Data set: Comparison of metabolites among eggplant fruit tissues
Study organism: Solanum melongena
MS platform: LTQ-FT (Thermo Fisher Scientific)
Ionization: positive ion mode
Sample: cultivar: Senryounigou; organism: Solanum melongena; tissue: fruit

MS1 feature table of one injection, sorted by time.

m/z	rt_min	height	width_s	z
235.181	0.48	1.0e4	12	-
235.181	0.81	9.2e3	11	-
235.180	1.39	8.5e3	18	-
235.181	1.73	7.8e3	27	-
235.180	2.77	5.9e3	111	1
235.180	4.10	5.7e3	74	-
380.032	4.10	5.1e3	126	-
562.337	4.72	7.9e3	25	-
192.063	4.80	4.5e3	19	-
562.839	4.84	8.6e3	23	2
265.016	4.87	1.4e4	16	1
192.062	4.91	6.1e3	16	-
192.061	4.91	6.0e3	14	-
265.015	4.94	9.2e3	17	-
197.041	4.94	8.6e3	15	-
266.017	4.94	7.6e3	19	-
265.011	4.94	4.8e3	14	-
242.000	4.94	3.5e3	8	-
1494.688	4.97	4.6e3	21	-
267.013	4.97	4.3e3	14	-
423.955	4.97	3.9e3	8	-
265.018	5.00	8.5e3	12	-
280.994	5.00	4.5e3	8	-
265.020	5.00	3.7e3	19	-
562.839	5.04	3.7e3	15	-
223.167	5.08	4.1e3	8	-
1101.702	5.22	5.7e3	22	1
811.419	5.22	3.5e3	14	-
376.038	5.36	6.6e3	37	-
235.181	5.36	5.0e3	26	-
378.035	5.36	4.9e3	27	1
1139.654	5.48	3.6e4	28	1
1139.615	5.48	5.7e3	25	1
1139.703	5.48	4.9e3	33	1
206.886	5.52	5.6e3	9	-
1048.499	5.56	4.4e3	9	-
880.577	5.56	4.3e3	9	-
710.655	5.59	2.2e4	13	-
458.770	5.59	1.9e4	13	-
374.809	5.59	1.6e4	13	-
542.731	5.59	1.0e4	13	-
794.616	5.59	9.8e3	13	-
628.692	5.59	9.8e3	13	-
544.730	5.59	9.8e3	11	-
712.652	5.59	9.1e3	13	-
460.768	5.59	8.5e3	13	-
796.614	5.59	8.3e3	11	-
206.886	5.59	7.2e3	9	-
626.693	5.59	6.8e3	13	-
878.578	5.59	6.8e3	13	-
964.539	5.59	5.6e3	11	-
962.539	5.59	5.5e3	11	-
567.835	5.59	4.0e3	9	-
292.845	5.63	5.3e3	11	-
290.851	5.63	4.1e3	11	-
235.181	5.81	4.0e3	15	-
293.146	5.89	9.1e4	11	-
147.077	5.89	1.5e4	9	-
293.152	5.89	1.3e4	9	-
147.074	5.89	5.5e3	9	-
489.193	5.89	5.2e3	11	-
147.075	5.89	5.0e3	11	-
585.285	5.92	5.1e4	9	-
147.076	5.92	2.7e4	9	-
293.149	5.92	2.3e4	11	-
147.076	5.92	1.7e4	9	-
810.919	5.92	5.0e3	15	-
258.110	6.10	1.6e4	11	-
258.113	6.10	4.1e3	8	-
343.124	6.10	3.4e3	11	-
490.177	6.14	6.9e3	11	-
446.187	6.14	3.4e3	13	-
687.174	6.17	4.8e3	11	-
325.124	6.17	3.7e3	17	-
325.113	6.21	2.6e5	11	1
649.218	6.21	5.0e4	11	1
325.106	6.21	4.5e4	11	1
342.139	6.21	8.8e3	11	-
649.235	6.21	8.6e3	11	-
326.120	6.21	7.7e3	11	1
162.555	6.21	6.7e3	11	2
649.189	6.21	6.6e3	11	-
649.248	6.21	6.6e3	11	-
363.069	6.21	4.5e3	11	-
811.271	6.21	4.1e3	8	-
504.192	6.21	3.7e3	11	-
505.176	6.21	3.7e3	13	-
325.119	6.25	2.5e4	11	1
487.166	6.25	1.2e4	11	-
162.555	6.25	1.1e4	9	2
162.557	6.25	5.6e3	9	2
162.553	6.25	4.0e3	11	-
522.203	6.25	3.6e3	15	-
810.415	6.35	7.9e3	13	-
1139.654	6.39	8.6e3	25	1
381.079	6.43	2.7e4	25	-
723.196	6.43	1.1e4	27	1
381.085	6.43	3.8e3	25	-
1044.382	6.47	5.3e3	14	1
685.240	6.47	5.0e3	12	1
1065.312	6.47	3.7e3	14	-
1027.359	6.47	3.4e3	9	-
702.266	6.50	2.3e4	16	1
360.150	6.50	1.9e4	25	1
458.187	6.54	2.0e4	9	-
286.092	6.54	5.6e3	9	-
264.072	6.54	3.8e3	12	-
380.032	6.62	4.2e3	26	-
235.181	6.62	4.1e3	27	-
571.235	6.80	4.1e3	8	-
810.416	6.85	1.1e4	22	-
235.181	6.85	4.6e3	11	-
1494.658	6.94	4.6e3	15	-
638.216	6.98	8.7e3	10	-
1139.655	7.19	7.4e3	163	1
380.032	7.19	4.6e3	17	-
1119.729	7.38	4.8e3	449	-
380.032	7.48	5.1e3	206	-
1118.726	7.52	7.6e3	454	-
235.181	7.57	5.4e3	43	-
235.181	7.96	5.2e3	41	-
235.180	9.11	4.7e3	76	1
235.181	9.82	5.0e3	21	1
235.181	10.42	4.9e3	45	-
610.284	10.42	4.6e3	472	-
235.181	10.82	5.2e3	58	1
380.032	11.31	3.9e3	15	-
173.128	11.60	3.8e3	14	-
625.276	11.69	3.6e3	620	-
235.181	11.88	4.4e3	25	1
538.127	12.64	5.6e3	12	-
286.092	12.88	3.8e3	20	-
235.180	13.18	5.9e3	76	-
235.180	13.52	5.8e3	51	-
603.219	13.99	6.4e3	22	1
207.113	14.03	4.1e3	10	-
166.086	14.03	3.7e3	13	-
906.267	14.07	3.7e3	11	-
235.180	14.21	6.3e3	8	-
235.180	14.30	6.4e3	44	-
380.032	14.30	4.7e3	194	-
462.106	14.62	9.5e3	9	-
251.130	14.66	1.6e4	9	1
125.568	14.66	5.9e3	11	-
251.128	14.66	3.7e3	9	-
251.139	14.69	1.1e5	11	1
501.271	14.69	2.5e4	9	1
251.134	14.69	2.5e4	11	-
251.142	14.69	1.7e4	11	1
251.132	14.69	1.6e4	11	1
251.136	14.69	1.6e4	11	-
252.143	14.69	1.2e4	11	-
1139.653	14.69	8.0e3	16	1
125.569	14.69	6.8e3	9	-
501.254	14.69	5.0e3	6	-
501.289	14.69	3.6e3	9	-
235.180	14.98	7.1e3	21	-
603.218	14.98	4.2e3	11	-
235.143	15.02	3.7e3	11	-
235.144	15.11	1.4e4	10	-
1118.724	15.33	6.2e3	164	-
810.416	15.42	1.4e4	627	2
235.180	15.42	7.9e3	64	1
380.032	15.42	5.6e3	43	-
354.118	15.51	9.2e3	11	-
660.171	15.60	3.8e4	11	1
603.218	15.60	9.6e3	13	1
707.181	15.60	3.9e3	13	-
660.187	15.64	3.7e3	16	-
298.097	15.69	7.8e3	11	-
660.227	15.73	3.5e3	8	-
444.141	15.78	6.8e3	11	-
448.194	15.82	5.9e3	14	-
517.156	15.96	5.4e3	10	-
235.144	16.00	3.9e4	10	-
448.172	16.00	1.4e4	10	-
235.146	16.00	7.8e3	10	-
235.141	16.00	5.2e3	16	-
1057.247	16.08	4.2e3	22	1
518.250	16.18	5.0e3	11	-
601.202	16.23	4.4e3	13	1
205.097	16.27	8.6e3	10	-
380.032	16.35	5.4e3	33	-
646.717	16.44	3.8e3	8	-
235.180	16.49	8.1e3	28	-
265.155	16.57	4.6e4	12	-
603.218	16.57	1.9e4	23	1
265.157	16.57	7.3e3	10	-
502.255	16.57	6.6e3	20	1
603.194	16.57	3.9e3	12	-
265.150	16.61	8.0e3	10	-
1012.252	16.61	3.9e3	12	-
821.324	16.69	4.4e3	8	-
840.318	16.73	6.6e3	28	1
610.284	16.87	5.2e3	164	-
603.218	17.05	2.0e4	13	1
603.194	17.05	3.7e3	13	-
235.180	17.09	9.2e3	44	-
474.260	17.09	5.9e3	10	-
811.419	17.09	5.3e3	627	-
